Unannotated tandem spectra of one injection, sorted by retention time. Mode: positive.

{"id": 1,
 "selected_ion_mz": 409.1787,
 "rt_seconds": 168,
 "mass_to_charge": [407.1901, 191.0719, 171.1369, 229.1048, 281.0680, 262.0963, 275.1736, 127.0483, 250.0711, 387.0450, 278.1739, 245.0649, 278.1516, 113.0726, 170.0179, 122.0832, 207.1309, 333.1834, 120.0817, 297.2443, 231.0647, 383.1168, 247.0918, 380.6500, 399.0333, 251.0731, 299.1360, 309.0430],
 "relInt": [100, 36, 28, 28, 27, 27, 27, 26, 26, 26, 24, 24, 22, 22, 22, 21, 21, 21, 20, 20, 20, 20, 19, 19, 19, 18, 18, 18]}

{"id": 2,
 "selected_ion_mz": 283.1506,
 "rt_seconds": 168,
 "mass_to_charge": [283.1517, 265.1391, 99.0447, 165.0929, 271.9482, 125.0975, 217.1334, 251.0900, 153.0948, 163.0711, 219.1446, 171.0302, 131.0884, 167.0629, 233.0724, 228.0768, 137.9165, 153.1219, 196.0732, 189.0858, 267.1570, 279.0818, 129.0886, 215.0470, 243.0338, 95.0888, 188.1467, 237.0161],
 "relInt": [100, 31, 23, 22, 22, 20, 20, 20, 20, 19, 19, 19, 18, 18, 18, 17, 17, 17, 17, 17, 16, 16, 16, 16, 16, 16, 15, 15]}

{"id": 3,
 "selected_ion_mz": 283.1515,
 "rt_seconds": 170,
 "mass_to_charge": [283.1486, 265.1407, 267.1730, 219.1414, 248.1519, 179.1096, 195.0694, 154.0677, 193.1197, 251.0881, 120.0803, 126.9025, 189.1512, 220.1077, 277.1123, 151.1088, 93.0700, 113.1000, 217.1254, 249.1481, 127.0862, 129.0569, 109.0649, 207.1020, 225.1075, 145.0471, 205.1229, 227.0739],
 "relInt": [100, 42, 39, 32, 31, 31, 31, 30, 30, 30, 28, 28, 28, 27, 27, 26, 26, 26, 26, 26, 26, 25, 25, 25, 25, 24, 24, 24]}

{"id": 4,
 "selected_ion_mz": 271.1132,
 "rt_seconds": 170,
 "mass_to_charge": [271.1097, 245.1423, 175.0780, 227.1019, 250.0787, 255.1134, 205.0445, 173.0847, 183.0606, 81.0739, 229.0714, 233.0813, 252.1322, 126.0976, 136.0713, 262.0863, 235.1496, 111.0481, 125.0595, 164.9854, 252.1701, 211.1120, 235.0673, 111.0796, 188.0374, 247.0821, 195.0999, 243.0862],
 "relInt": [100, 27, 25, 24, 21, 21, 21, 20, 20, 20, 20, 20, 20, 19, 19, 19, 18, 18, 18, 18, 17, 17, 17, 17, 17, 17, 16, 16]}

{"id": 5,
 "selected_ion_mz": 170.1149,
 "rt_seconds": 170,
 "mass_to_charge": [111.0460, 160.0666, 170.1151, 142.1221, 156.0530, 125.0662, 149.0486, 147.0627, 125.0951, 167.0653, 124.0501, 168.0457, 109.1023, 147.0266, 125.1107, 97.1051, 110.0699, 141.9160, 153.1069, 118.9992, 129.1698, 133.0529, 146.0544, 148.9734, 135.0830, 147.9875, 93.0354, 107.0872],
 "relInt": [100, 86, 84, 77, 67, 66, 64, 62, 58, 57, 56, 56, 55, 51, 50, 48, 48, 48, 48, 46, 46, 46, 45, 44, 43, 42, 41, 40]}

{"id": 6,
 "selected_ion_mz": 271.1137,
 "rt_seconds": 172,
 "mass_to_charge": [271.1103, 250.0730, 211.1031, 203.0849, 248.0734, 125.0639, 177.0879, 192.0932, 242.0674, 166.0646, 139.9148, 216.0622, 129.0861, 164.0852, 195.0998, 200.0819, 165.0619, 239.0459, 139.0836, 215.0611, 244.0695, 247.0269, 194.0765, 122.1049, 188.1218, 221.0552, 225.0751, 162.0772],
 "relInt": [100, 30, 26, 23, 23, 22, 22, 20, 20, 19, 19, 19, 18, 18, 18, 18, 18, 18, 17, 17, 17, 16, 16, 15, 15, 15, 15, 15]}

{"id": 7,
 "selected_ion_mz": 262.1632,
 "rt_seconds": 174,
 "mass_to_charge": [227.1600, 199.0992, 234.0991, 220.0310, 241.0759, 121.0245, 153.8309, 244.1163, 201.9931, 219.0296, 120.0641, 151.1088, 162.0394, 208.1092, 175.0596, 233.0764, 211.0254, 213.0380, 221.1204, 169.0574, 185.1131, 241.0975, 259.0833, 188.0892, 135.0784, 156.1821, 138.9994, 207.1363],
 "relInt": [100, 64, 52, 51, 48, 47, 42, 42, 41, 41, 40, 39, 39, 39, 37, 37, 35, 35, 35, 34, 34, 34, 34, 33, 32, 31, 29, 28]}

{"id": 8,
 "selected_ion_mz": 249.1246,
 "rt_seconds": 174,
 "mass_to_charge": [213.1087, 231.1193, 157.0853, 214.1133, 185.1141, 167.0992, 175.0941, 204.0779, 139.0486, 176.1212, 205.0840, 231.0433, 110.0783, 99.0466, 141.8568, 228.0796, 93.0675, 139.0752, 156.1126, 159.0872, 232.0990, 228.1036, 171.0794, 140.0748, 166.0007, 191.0726, 203.1815, 229.0653],
 "relInt": [100, 77, 48, 29, 28, 26, 26, 25, 21, 19, 19, 19, 19, 18, 17, 17, 17, 17, 17, 17, 17, 16, 16, 16, 16, 16, 16, 16]}

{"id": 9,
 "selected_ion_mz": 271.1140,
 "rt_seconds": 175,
 "mass_to_charge": [271.1175, 213.1068, 155.1058, 193.1087, 230.0141, 213.0458, 137.0098, 191.1386, 165.0672, 149.0923, 176.1080, 138.9197, 141.0529, 237.1107, 244.0542, 210.9994, 226.0995, 167.1090, 202.1118, 209.1353, 266.0305, 254.1501, 114.0894, 125.0942, 131.0860, 208.0758, 247.0103, 252.1922],
 "relInt": [100, 21, 18, 17, 17, 17, 17, 17, 16, 15, 15, 15, 15, 15, 15, 14, 14, 14, 14, 14, 14, 14, 13, 13, 13, 13, 13, 13]}

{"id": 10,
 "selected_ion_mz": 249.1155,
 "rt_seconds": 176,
 "mass_to_charge": [249.1145, 227.1016, 213.1068, 219.1091, 162.1407, 205.1272, 235.7842, 205.1015, 177.0855, 233.1117, 185.1254, 210.1715, 188.0893, 228.0797, 204.9734, 194.1405, 215.1255, 231.1268, 121.0420, 145.0568, 242.1203, 199.0684, 231.0524, 213.1562, 158.0535, 241.1099, 141.0908, 159.0827],
 "relInt": [100, 38, 29, 27, 22, 22, 20, 19, 19, 19, 18, 18, 17, 17, 17, 16, 16, 16, 16, 16, 16, 16, 15, 15, 14, 14, 14, 14]}

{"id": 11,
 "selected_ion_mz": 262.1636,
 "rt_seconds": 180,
 "mass_to_charge": [173.0818, 212.0803, 251.1195, 161.0915, 102.0522, 94.0735, 167.1445, 220.0895, 227.1404, 113.0575, 232.1137, 126.0973, 141.0975, 145.0899, 235.0881, 168.0067, 208.1212, 215.0696, 227.1623, 183.1328, 193.1165, 205.1266, 141.0219, 215.1279, 242.2094, 221.0638, 119.0445, 244.1251],
 "relInt": [100, 78, 69, 67, 63, 62, 60, 58, 56, 55, 55, 54, 54, 54, 54, 50, 50, 50, 47, 46, 45, 45, 44, 41, 40, 37, 31, 29]}

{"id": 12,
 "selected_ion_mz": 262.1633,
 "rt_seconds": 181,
 "mass_to_charge": [173.0842, 112.0307, 143.9909, 230.0744, 191.0919, 227.1649, 229.1436, 221.1412, 219.1709, 99.0783, 151.0405, 190.1259, 191.0634, 227.1319, 174.0905, 228.1593, 140.8311, 169.0807, 218.0070, 245.1254, 193.0673, 231.0977, 172.0429, 171.0691, 199.1357, 247.2697, 237.0434, 213.1242],
 "relInt": [100, 43, 41, 41, 41, 40, 40, 40, 38, 35, 35, 35, 35, 35, 35, 35, 34, 33, 33, 33, 32, 32, 31, 31, 30, 29, 28, 28]}

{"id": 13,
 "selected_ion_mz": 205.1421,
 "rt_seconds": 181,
 "mass_to_charge": [141.0898, 187.1331, 166.0853, 161.1306, 158.1284, 85.0265, 134.9837, 202.0807, 125.0040, 181.0757, 83.0657, 196.1037, 102.0585, 143.1002, 203.0115, 97.0683, 158.0070, 149.0705, 193.9411, 123.0734, 121.0945, 172.0038, 172.0324, 176.0129, 116.9803, 169.1192, 171.1003, 110.0721],
 "relInt": [100, 55, 31, 28, 27, 27, 27, 27, 26, 26, 24, 24, 24, 24, 24, 23, 23, 22, 22, 22, 21, 21, 20, 20, 18, 18, 18, 17]}

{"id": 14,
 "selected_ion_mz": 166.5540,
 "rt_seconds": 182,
 "mass_to_charge": [162.0091, 111.0503, 98.9754, 89.9401, 115.0384, 143.9961, 125.9841, 112.9880, 117.0061, 121.0595, 164.0082, 107.0831, 157.0280, 105.0421, 135.0391, 148.0173, 149.0850, 147.9730, 144.9921, 126.0017],
 "relInt": [100, 96, 93, 86, 86, 84, 82, 80, 80, 80, 78, 74, 74, 70, 68, 57, 49, 43, 32, 23]}

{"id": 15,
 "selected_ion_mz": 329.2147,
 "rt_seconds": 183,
 "mass_to_charge": [329.2160, 175.1193, 155.1047, 295.1916, 327.1403, 294.1758, 287.1244, 242.0833, 267.1407, 209.1195, 93.0708, 287.0346, 313.1414, 147.0387, 174.1011, 311.1198, 143.1073, 233.1664, 253.0876, 284.2059, 313.1817, 265.1494, 161.0945, 251.1201, 181.1159, 222.0379, 193.1447, 214.0162],
 "relInt": [100, 59, 40, 36, 34, 33, 29, 26, 26, 25, 24, 24, 24, 23, 23, 23, 22, 22, 22, 22, 22, 21, 21, 21, 20, 20, 20, 20]}

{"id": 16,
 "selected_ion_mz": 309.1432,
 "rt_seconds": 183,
 "mass_to_charge": [309.1474, 307.1406, 153.9469, 183.0957, 233.0298, 127.0751, 139.0469, 246.8855, 151.0793, 165.0877, 202.0158, 271.1422, 218.0570, 135.0438, 140.0561, 163.0761, 167.0680, 177.0908, 247.0479, 258.8526, 81.0704, 87.0437, 202.0752, 211.1352, 270.3146, 139.9832, 208.0989, 173.1214],
 "relInt": [100, 35, 28, 26, 26, 26, 26, 25, 25, 25, 24, 24, 23, 23, 23, 23, 23, 23, 23, 23, 23, 23, 22, 22, 22, 21, 21, 21]}

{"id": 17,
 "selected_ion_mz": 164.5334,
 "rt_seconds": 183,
 "mass_to_charge": [162.0318, 153.0247, 133.0116, 117.0326, 154.9969, 111.8582, 144.0439, 142.9599, 122.9720, 116.0533, 134.9860, 113.9663, 139.9878, 97.9875, 144.0100, 148.0310, 155.0315, 134.0706, 163.0303, 123.0806, 123.0271, 142.9266],
 "relInt": [100, 70, 19, 19, 18, 17, 17, 16, 16, 16, 15, 15, 15, 15, 13, 13, 13, 12, 12, 11, 6, 4]}

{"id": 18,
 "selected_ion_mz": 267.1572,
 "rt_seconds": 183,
 "mass_to_charge": [267.1576, 249.1091, 249.1358, 231.1360, 231.1082, 236.1016, 145.0543, 159.0772, 248.0705, 219.0090, 133.0977, 215.1109, 122.1028, 123.0793, 174.0485, 249.1645, 189.0982, 204.0722, 95.0848, 99.0782, 162.0849, 172.0376, 250.1067, 207.0677, 251.1547, 173.1083, 192.1017, 215.0497],
 "relInt": [100, 60, 45, 38, 33, 32, 31, 29, 29, 29, 28, 28, 27, 27, 27, 26, 25, 25, 24, 24, 23, 22, 22, 22, 22, 21, 21, 21]}

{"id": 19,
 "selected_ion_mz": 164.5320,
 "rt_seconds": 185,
 "mass_to_charge": [162.0332, 153.0250, 123.0811, 122.0304, 130.0140, 95.0887, 144.0506, 113.9663, 144.0244, 97.9891, 156.1226, 124.0878, 136.0459, 148.0118, 116.0041, 131.0018, 151.0332],
 "relInt": [100, 83, 58, 45, 42, 41, 36, 35, 35, 34, 32, 30, 29, 28, 12, 12, 8]}

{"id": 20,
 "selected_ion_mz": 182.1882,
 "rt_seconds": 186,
 "mass_to_charge": [182.1893, 159.9644, 166.0956, 100.1138, 146.9905, 153.0627, 128.1237, 119.0426, 169.0497, 116.0555, 125.0596, 108.0212, 148.0674, 171.0795, 154.0826, 160.9708, 137.0983, 84.0469, 113.9642, 139.0838, 172.0323, 123.0448, 121.0989, 165.0890, 147.0749, 110.0366, 174.8336, 123.0801],
 "relInt": [100, 22, 20, 15, 14, 14, 14, 14, 14, 13, 13, 12, 12, 12, 12, 12, 12, 11, 11, 11, 11, 11, 10, 10, 10, 10, 10, 9]}

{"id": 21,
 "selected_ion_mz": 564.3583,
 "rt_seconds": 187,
 "mass_to_charge": [564.3635, 319.0992, 483.2556, 181.0486, 433.7606, 300.1267, 480.1666, 89.0563, 488.1887, 227.1649, 209.0979, 436.1754, 91.9724, 232.1112, 338.0631, 529.3054, 267.1579, 115.0362, 339.1568, 388.1169, 402.1920, 219.8630, 315.1154, 347.1724, 509.1133, 475.6514, 227.0630, 267.1178],
 "relInt": [100, 55, 54, 53, 51, 49, 44, 43, 43, 41, 40, 39, 39, 39, 38, 38, 37, 36, 36, 36, 36, 35, 35, 35, 34, 34, 33, 33]}

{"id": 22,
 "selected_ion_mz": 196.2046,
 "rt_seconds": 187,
 "mass_to_charge": [196.2045, 114.1250, 173.0612, 172.0376, 153.0824, 158.0860, 109.0608, 159.0397, 147.8521, 141.0907, 136.0760, 162.1381, 189.0720, 184.9969, 112.8781, 140.9538, 179.1036, 123.1198, 169.0109, 151.1138, 121.9337, 110.0616],
 "relInt": [100, 19, 14, 13, 12, 12, 11, 10, 10, 10, 10, 10, 9, 8, 8, 8, 8, 7, 7, 5, 4, 2]}

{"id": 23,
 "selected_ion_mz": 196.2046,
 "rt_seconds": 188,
 "mass_to_charge": [196.2029, 114.1531, 172.1149, 164.0675, 174.0432, 169.0625, 179.1468, 107.0893, 135.0760, 114.1288, 133.1056, 165.0518, 179.1042, 156.0753, 154.9597, 186.0446, 194.0711, 161.0968, 177.0880, 172.9801],
 "relInt": [100, 10, 10, 10, 9, 9, 9, 9, 9, 8, 8, 7, 7, 7, 6, 6, 6, 6, 5, 4]}

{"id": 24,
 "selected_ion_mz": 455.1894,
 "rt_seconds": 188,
 "mass_to_charge": [239.0866, 453.2807, 240.0858, 121.0485, 453.3865, 204.0607, 97.0271, 217.0892, 238.1096, 249.1047, 215.1662, 151.0379, 308.2881, 265.0877, 143.1477, 191.1028, 237.1198, 334.1670, 307.1234, 193.9908, 453.2429, 201.0787, 213.1183, 374.0962, 353.0987, 387.0913, 182.0533, 271.1190],
 "relInt": [100, 15, 12, 10, 10, 10, 10, 10, 10, 10, 10, 9, 9, 9, 9, 9, 9, 9, 9, 9, 9, 9, 9, 9, 8, 8, 8, 8]}

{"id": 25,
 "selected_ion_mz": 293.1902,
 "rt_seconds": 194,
 "mass_to_charge": [293.1893, 193.1371, 102.0907, 123.1159, 202.1068, 124.1165, 194.1297, 177.9542, 257.0836, 139.0470, 192.0825, 195.1306, 123.0955, 291.1140, 246.2517, 257.1283, 254.0868, 121.0420, 201.0760, 275.0975, 111.1299, 191.0809, 197.1657, 184.1272, 245.0677, 227.2278, 272.1118, 103.9063],
 "relInt": [100, 56, 47, 41, 22, 17, 16, 12, 11, 11, 10, 10, 9, 9, 9, 9, 9, 8, 8, 8, 8, 8, 8, 8, 8, 8, 8, 8]}

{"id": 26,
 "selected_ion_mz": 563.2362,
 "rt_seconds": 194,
 "mass_to_charge": [563.2319, 301.0956, 319.1066, 227.0583, 245.0702, 320.1119, 302.1010, 263.0768, 209.0494, 303.0914, 227.1619, 285.1316, 273.0669, 228.0662, 321.1373, 175.1018, 181.1265, 132.0847, 217.1244, 383.1436, 117.1158, 548.4088, 165.1745, 535.3089, 323.1411, 136.0783, 301.1355, 463.2129],
 "relInt": [100, 96, 80, 41, 31, 25, 18, 17, 17, 15, 12, 11, 11, 10, 10, 10, 10, 10, 10, 10, 9, 9, 9, 9, 9, 9, 9, 9]}

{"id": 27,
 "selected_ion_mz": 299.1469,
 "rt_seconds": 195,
 "mass_to_charge": [257.2493, 111.0460, 135.0806, 183.0983, 165.0773, 239.0799, 189.0938, 271.0994, 290.0905, 194.0352, 213.0806, 177.0907, 74.8908, 137.0960, 286.0922, 130.0615, 181.0222, 167.1090, 230.0985, 254.1057, 97.0663, 115.0874, 115.0703, 119.0860, 111.0838, 118.0405, 123.1263, 204.0523],
 "relInt": [100, 91, 85, 79, 76, 68, 63, 58, 57, 55, 55, 53, 52, 51, 51, 50, 50, 49, 49, 49, 48, 48, 47, 47, 46, 46, 45, 45]}

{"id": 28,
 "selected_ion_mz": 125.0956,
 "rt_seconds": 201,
 "mass_to_charge": [125.0940, 84.9569, 102.9682, 97.1055],
 "relInt": [100, 52, 40, 35]}

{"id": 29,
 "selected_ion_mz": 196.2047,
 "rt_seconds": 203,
 "mass_to_charge": [196.2051, 142.0627, 180.1218, 173.0820, 179.0882, 172.9706, 122.0456, 183.0681, 161.0892, 151.1111, 179.1068, 89.0562, 126.0685, 159.1147, 119.0837],
 "relInt": [100, 15, 15, 14, 14, 14, 13, 13, 12, 11, 10, 9, 9, 7, 5]}

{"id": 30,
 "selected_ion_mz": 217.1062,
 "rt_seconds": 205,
 "mass_to_charge": [217.1073, 173.0784, 155.0725, 203.0709, 132.0390, 195.0832, 195.0555, 109.1002, 172.1418, 199.0935, 155.1255, 187.0328, 194.9417, 182.1499, 95.0828, 101.0567, 173.1013, 113.0978, 206.0790, 113.0534, 131.0518],
 "relInt": [100, 74, 41, 35, 28, 27, 27, 26, 25, 24, 24, 22, 22, 21, 19, 18, 18, 17, 12, 8, 6]}

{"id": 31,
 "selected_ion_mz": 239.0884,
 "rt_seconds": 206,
 "mass_to_charge": [239.0883, 86.1021, 110.0469, 188.0564, 157.1673, 187.9528, 201.7698, 111.0837, 121.0944, 215.0699, 149.1553, 135.0274, 203.1020, 189.1210, 163.0657, 139.1141, 145.0207, 163.0226, 166.0492, 183.1876, 163.0962, 107.0501, 231.8899, 175.0227],
 "relInt": [100, 17, 16, 15, 14, 14, 13, 13, 13, 13, 12, 12, 12, 11, 11, 10, 10, 10, 9, 9, 9, 6, 6, 5]}

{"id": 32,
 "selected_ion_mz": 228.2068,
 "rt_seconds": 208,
 "mass_to_charge": [149.0588, 211.0909, 183.1498, 184.1676, 105.0344, 150.0571, 199.7645, 198.1299, 184.1748, 206.0934, 209.0663, 104.9219, 195.1000, 221.0525, 119.0838, 161.9686, 215.0818, 126.0106, 157.0828, 184.1583, 106.0325, 121.9601, 183.0606, 85.0357, 160.9859, 171.0612, 209.1065, 228.2049],
 "relInt": [100, 38, 33, 21, 20, 20, 16, 16, 16, 15, 15, 14, 14, 14, 13, 13, 13, 13, 12, 12, 12, 12, 12, 12, 12, 11, 11, 11]}

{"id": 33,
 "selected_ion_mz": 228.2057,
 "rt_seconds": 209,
 "mass_to_charge": [149.0585, 105.0326, 183.1454, 211.0906, 150.0638, 216.0069, 153.0946, 212.1299, 202.1146, 95.9006, 212.0979, 151.0673, 172.1340, 172.9383, 199.1048, 99.0466, 199.1244, 166.1621, 167.0627, 182.1848, 184.1680, 185.1780, 153.1217, 191.1853, 175.9656, 184.1631, 110.0699, 127.1153],
 "relInt": [100, 53, 40, 33, 23, 15, 14, 13, 12, 12, 12, 12, 11, 11, 11, 11, 11, 10, 10, 10, 10, 10, 10, 10, 9, 9, 9, 9]}

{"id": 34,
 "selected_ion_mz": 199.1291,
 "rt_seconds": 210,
 "mass_to_charge": [199.1287, 183.1489, 156.1384, 165.0900, 155.0413, 180.0898, 134.9835, 141.1661, 171.1000, 148.0526, 123.1086, 145.0853, 167.1576, 139.0531, 181.0858, 187.0762, 140.0496, 114.9764, 180.9792, 162.0999, 187.8138, 196.0895, 113.0956, 123.0468, 137.1353, 183.8466, 137.0608, 109.0565],
 "relInt": [100, 32, 28, 15, 13, 12, 12, 12, 11, 11, 11, 11, 11, 10, 10, 10, 10, 9, 9, 9, 8, 8, 8, 8, 7, 6, 6, 5]}

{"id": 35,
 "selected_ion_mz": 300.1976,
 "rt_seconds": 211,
 "mass_to_charge": [300.1989, 193.1371, 123.1142, 102.0934, 216.1148, 203.1048, 265.1367, 202.1040, 245.1515, 239.0890, 222.1087, 120.1055, 89.0568, 201.0420, 103.0985, 189.2113, 91.0785, 171.1573, 173.0846, 243.1481, 139.1118, 191.1000, 201.1547, 206.1589, 185.0967, 178.0681, 115.0372, 133.0987],
 "relInt": [100, 63, 40, 32, 30, 23, 20, 19, 17, 16, 14, 13, 13, 12, 11, 11, 11, 11, 11, 11, 11, 11, 11, 11, 11, 10, 10, 10]}

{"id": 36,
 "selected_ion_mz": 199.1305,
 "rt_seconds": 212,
 "mass_to_charge": [199.1303, 183.1506, 137.0616, 104.0744, 188.0728, 180.9418, 156.1456, 197.1265, 157.0727, 186.0472, 111.0795, 139.0016, 193.0561, 107.0810, 109.0649, 121.1031, 187.0763, 118.0080, 181.0568, 88.0740, 167.0626, 182.0840, 96.0544, 124.1231, 115.1150],
 "relInt": [100, 84, 51, 30, 26, 24, 23, 23, 22, 21, 21, 21, 20, 19, 18, 17, 17, 16, 16, 15, 15, 15, 15, 14, 2]}

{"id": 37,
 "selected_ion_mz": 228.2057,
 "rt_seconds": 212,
 "mass_to_charge": [181.1248, 191.1051, 211.1307, 163.1078, 125.0995, 107.0810, 149.0946, 113.0640, 197.1125, 217.0920, 218.1037, 153.1217, 195.0665, 111.0439, 173.1239, 136.0040, 184.1693, 140.0442, 143.1072, 199.0654, 139.1118, 192.1016, 135.1120, 191.0258, 123.0182, 126.0931, 209.0776, 149.0679],
 "relInt": [100, 99, 65, 58, 56, 47, 46, 45, 44, 44, 44, 43, 41, 41, 41, 40, 39, 37, 37, 37, 37, 36, 35, 35, 35, 35, 34, 34]}

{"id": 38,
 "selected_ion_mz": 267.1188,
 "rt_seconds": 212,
 "mass_to_charge": [267.1213, 200.1101, 97.0643, 242.1974, 251.1390, 127.0749, 131.0722, 134.1189, 217.0657, 249.1250, 139.0743, 129.0523, 163.0023, 259.0794, 186.0771, 198.1073, 133.0918, 209.1093, 256.1377, 109.0960, 233.1570, 95.0847, 247.0695, 190.1394, 148.0721, 221.2031, 263.0557, 136.0550],
 "relInt": [100, 30, 29, 28, 28, 28, 27, 27, 27, 27, 26, 25, 25, 25, 24, 24, 24, 23, 23, 22, 22, 21, 21, 21, 20, 20, 20, 19]}

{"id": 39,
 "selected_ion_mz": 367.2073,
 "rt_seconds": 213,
 "mass_to_charge": [367.2083, 251.1232, 309.1610, 365.1476, 365.1984, 223.1351, 167.0741, 293.1400, 349.1022, 191.0837, 219.1415, 239.1138, 111.0419, 346.3998, 172.0898, 208.1104, 292.1494, 207.1408, 305.1723, 350.2248, 203.1078, 249.1519, 194.1045, 277.1389, 279.1214, 283.1043, 322.0045, 195.1039],
 "relInt": [100, 59, 40, 25, 24, 21, 21, 20, 20, 19, 19, 19, 17, 17, 17, 16, 16, 16, 16, 15, 15, 15, 15, 15, 15, 15, 15, 14]}

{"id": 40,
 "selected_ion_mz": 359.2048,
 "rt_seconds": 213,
 "mass_to_charge": [359.2024, 317.1446, 323.1882, 89.0694, 175.0939, 315.1225, 256.2220, 307.1898, 313.1484, 343.1559, 191.0809, 143.1073, 254.2262, 324.1198, 167.0885, 122.0655, 161.0624, 184.1669, 344.0950, 221.1235, 309.2104, 219.0648, 258.0695, 263.1771, 311.1255, 143.0716, 326.2347, 163.1141],
 "relInt": [100, 16, 15, 14, 14, 13, 12, 12, 12, 12, 11, 11, 11, 11, 11, 11, 10, 10, 10, 10, 10, 10, 10, 10, 10, 10, 10, 9]}

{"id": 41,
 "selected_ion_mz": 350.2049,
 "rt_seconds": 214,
 "mass_to_charge": [350.2029, 202.1028, 243.1440, 250.1511, 123.1155, 228.1217, 143.0899, 145.0477, 124.1201, 243.0739, 216.1198, 163.9912, 144.0267, 341.2504, 99.0822, 156.1038, 184.1299, 147.1134, 113.0958, 147.0435, 348.1965, 101.0597, 223.1203, 235.0843, 293.1770, 126.0976, 279.2011, 129.0817],
 "relInt": [100, 65, 43, 39, 28, 28, 28, 26, 26, 20, 18, 17, 17, 16, 16, 15, 15, 15, 14, 14, 14, 14, 14, 14, 14, 13, 13, 13]}

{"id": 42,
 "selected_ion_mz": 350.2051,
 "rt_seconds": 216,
 "mass_to_charge": [350.2041, 143.0921, 123.1148, 235.0935, 202.1022, 250.1541, 217.1391, 288.2112, 216.1315, 137.0587, 148.0770, 209.1165, 184.0913, 192.1321, 229.1286, 221.0525, 110.8932, 162.0749, 243.1435, 235.0643, 123.0426, 127.0744, 239.1077, 263.1237, 269.0936, 302.1378, 194.1211, 223.1322],
 "relInt": [100, 61, 49, 34, 27, 26, 23, 21, 21, 21, 21, 21, 20, 20, 20, 19, 19, 19, 19, 19, 18, 18, 18, 18, 18, 18, 18, 17]}

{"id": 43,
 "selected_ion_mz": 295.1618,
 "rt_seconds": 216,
 "mass_to_charge": [279.1425, 167.1436, 295.1649, 277.1506, 135.0876, 278.1160, 133.0988, 254.1502, 123.1154, 204.0183, 271.0374, 109.1003, 117.0728, 81.0740, 235.1649, 99.0426, 115.0704, 204.1481, 231.0766, 95.0480, 163.8589, 169.0703, 176.1081, 211.0687, 149.1239, 159.0472, 233.0965, 276.2230],
 "relInt": [100, 91, 90, 66, 62, 62, 61, 60, 57, 57, 55, 54, 54, 53, 53, 52, 52, 52, 50, 50, 50, 50, 49, 49, 46, 46, 46, 46]}

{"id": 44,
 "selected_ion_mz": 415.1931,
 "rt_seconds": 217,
 "mass_to_charge": [415.1921, 165.0878, 383.2179, 107.0894, 167.0501, 192.1047, 192.0743, 199.1302, 142.1578, 395.2262, 165.0546, 185.0835, 229.0836, 262.9433, 413.2373, 151.0772, 127.0797, 358.4423, 116.0706, 283.1547, 359.2217, 413.1404, 207.0994, 398.1600, 413.2736, 178.1639, 207.0221, 213.0054],
 "relInt": [100, 14, 11, 10, 10, 10, 9, 9, 9, 9, 8, 8, 8, 8, 8, 8, 7, 7, 7, 7, 7, 7, 7, 7, 7, 7, 7, 7]}

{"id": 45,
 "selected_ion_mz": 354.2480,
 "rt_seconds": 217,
 "mass_to_charge": [331.2051, 203.0285, 335.1767, 193.1393, 129.0683, 155.0738, 240.0710, 161.0592, 187.1201, 337.2129, 312.1785, 178.1029, 195.1057, 159.0924, 295.0482, 207.1366, 91.8848, 99.0407, 226.1445, 261.1445, 235.0157, 307.1517, 133.0507, 310.2112, 129.0886, 167.1015, 197.1184, 179.0566],
 "relInt": [100, 81, 76, 68, 63, 61, 61, 60, 60, 60, 57, 56, 56, 54, 54, 54, 53, 53, 52, 52, 51, 51, 50, 50, 49, 49, 49, 47]}

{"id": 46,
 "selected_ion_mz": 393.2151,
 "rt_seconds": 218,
 "mass_to_charge": [167.0719, 377.1982, 381.1271, 391.1707, 182.0938, 151.1090, 383.1517, 155.0679, 173.0875, 372.0979, 115.0747, 285.0880, 169.0989, 269.0970, 359.2444, 144.0769, 380.1202, 121.0290, 279.1349, 181.0528, 309.0289, 110.0972, 279.1017, 99.0388, 192.0771, 255.0766, 256.0904, 356.1877],
 "relInt": [100, 64, 53, 51, 49, 48, 45, 43, 43, 42, 41, 39, 38, 38, 38, 36, 36, 36, 35, 35, 35, 34, 34, 34, 34, 33, 33, 33]}

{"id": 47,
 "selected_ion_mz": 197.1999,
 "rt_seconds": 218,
 "mass_to_charge": [197.2004, 184.1301, 169.1196, 164.0728, 174.0697, 194.0575, 144.0364, 165.9240, 183.0823, 80.0357, 142.0417, 133.0989, 152.0831, 165.0674, 186.0665, 137.0983, 155.1010, 177.1041, 179.0699, 153.0530, 185.0727, 131.0519, 105.0809, 111.0399, 148.0046],
 "relInt": [100, 34, 29, 28, 28, 27, 26, 26, 26, 25, 24, 23, 22, 22, 22, 21, 21, 20, 20, 19, 19, 18, 17, 16, 14]}

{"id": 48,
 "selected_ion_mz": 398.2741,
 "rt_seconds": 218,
 "mass_to_charge": [398.2764, 103.0758, 249.1056, 147.1015, 133.0866, 129.0899, 173.1201, 165.1339, 167.0733, 145.0857, 351.1794, 277.1757, 193.9497, 381.1196, 195.1031, 188.0841, 221.0499, 217.1366, 254.7245, 378.0784, 390.9148, 161.0568, 178.1163, 289.0457, 294.1238, 365.1920, 311.1645, 361.2379],
 "relInt": [100, 31, 26, 21, 20, 19, 19, 14, 14, 14, 13, 12, 12, 12, 12, 11, 11, 11, 11, 11, 11, 11, 11, 11, 11, 11, 10, 10]}

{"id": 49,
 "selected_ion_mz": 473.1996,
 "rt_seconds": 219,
 "mass_to_charge": [473.2019, 471.2289, 312.1752, 139.0441, 233.0756, 408.2029, 471.2833, 216.0978, 210.1459, 175.1138, 275.1111, 344.1581, 195.0670, 99.0388, 410.2417, 452.1227, 102.0928, 235.0921, 133.0302, 190.0466, 256.1637, 297.0357, 97.0234, 178.1136, 377.2294, 463.2136, 379.1198, 181.0466],
 "relInt": [100, 20, 17, 17, 15, 15, 14, 14, 13, 13, 13, 13, 13, 12, 12, 12, 12, 12, 12, 12, 12, 11, 11, 11, 11, 11, 11, 10]}

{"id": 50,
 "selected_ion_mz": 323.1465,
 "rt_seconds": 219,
 "mass_to_charge": [323.1452, 171.1369, 252.2274, 273.1461, 150.0699, 306.2537, 236.0715, 129.0729, 218.9858, 97.0665, 215.1301, 170.1320, 135.0836, 155.1036, 199.1011, 209.1097, 293.1224, 161.1350, 253.0805, 243.1053, 245.1148, 271.0705, 285.1218, 125.0998, 231.0829, 149.0901, 109.9138, 108.0874],
 "relInt": [100, 17, 16, 16, 15, 15, 14, 14, 13, 13, 13, 13, 13, 13, 12, 12, 12, 12, 11, 11, 11, 11, 11, 11, 11, 10, 10, 10]}

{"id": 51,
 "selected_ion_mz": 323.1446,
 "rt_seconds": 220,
 "mass_to_charge": [97.0625, 120.0795, 298.0951, 151.1115, 244.0638, 139.0699, 81.0722, 137.0681, 109.1004, 207.1051, 101.0609, 129.0615, 195.0669, 201.1269, 111.0781, 235.0676, 183.1038, 123.0824, 287.1190, 160.0894, 219.0210, 265.1399, 305.1414, 127.0438, 219.0975, 219.1328, 127.1177, 217.0514],
 "relInt": [100, 83, 69, 64, 62, 59, 55, 55, 54, 53, 51, 51, 51, 51, 50, 50, 49, 48, 48, 47, 47, 47, 45, 45, 45, 45, 44, 44]}

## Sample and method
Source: Homo sapiens
Mass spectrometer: maXis
Preparation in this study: Moist swabs (50% ethanol) extracted in ethanol-water 1:1; reverse phase C18 LC, positive electrospray on a maXis Impact HD QTOF; amitriptyline as internal standard.
Study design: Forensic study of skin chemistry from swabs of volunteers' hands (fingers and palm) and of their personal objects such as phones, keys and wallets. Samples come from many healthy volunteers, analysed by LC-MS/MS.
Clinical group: healthy
Material: skin swab, thumb
Extract: ethanol-water (1:1)
Method: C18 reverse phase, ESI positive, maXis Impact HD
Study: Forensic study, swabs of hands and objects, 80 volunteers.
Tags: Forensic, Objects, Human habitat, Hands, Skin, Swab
